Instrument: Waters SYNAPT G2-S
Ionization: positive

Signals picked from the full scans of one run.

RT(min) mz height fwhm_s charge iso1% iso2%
15.44 651.5293 2.3e3 35 - - -
15.44 742.4764 1.8e3 21 - - -
15.44 782.0765 1.6e3 42 - - -
15.44 332.3298 1.4e3 39 - - -
15.50 703.5702 8.0e3 39 1 39 -
15.50 701.5546 7.3e3 21 1 42 -
15.50 465.2339 6.6e3 16 - - -
15.50 587.2936 5.2e3 16 - - -
15.50 339.1572 4.9e3 17 - - -
15.50 723.5388 4.4e3 17 - - -
15.50 463.2191 4.1e3 16 - - -
15.50 628.5350 3.4e3 162 - - -
15.50 561.2799 3.0e3 21 - - -
15.50 629.3051 2.4e3 21 - - -
15.58 362.2759 8.4e3 21 - - -
15.58 155.0105 7.1e3 25 - - -
15.58 317.0622 6.3e3 21 - - -
15.58 719.4591 6.3e3 21 1 37 -
15.58 800.5272 5.6e3 17 - - -
15.58 725.5518 5.4e3 21 1 35 -
15.58 441.2385 5.3e3 21 - - -
15.58 834.5209 4.6e3 21 - - -
15.58 335.0732 4.5e3 21 - - -
15.58 443.2520 4.5e3 25 - - -
15.58 735.4305 4.4e3 16 - - -
15.58 837.5382 4.0e3 60 - - -
15.58 464.3849 3.5e3 21 - - -
15.58 118.0866 3.2e3 17 - - -
15.58 579.2905 2.9e3 21 - - -
15.58 271.2412 2.7e3 17 - - -
15.58 627.2888 2.3e3 21 - - -
15.58 433.2312 2.3e3 17 - - -
15.58 693.4459 1.5e3 16 - - -
15.58 103.9559 1.5e3 39 - - -
15.64 106.0502 8.0e3 17 - - -
15.64 546.3506 6.5e3 17 - - -
15.64 393.2386 6.4e3 17 - - -
15.64 421.2693 5.4e3 21 - - -
15.64 842.5188 5.1e3 25 - - -
15.64 503.2022 4.7e3 17 - - -
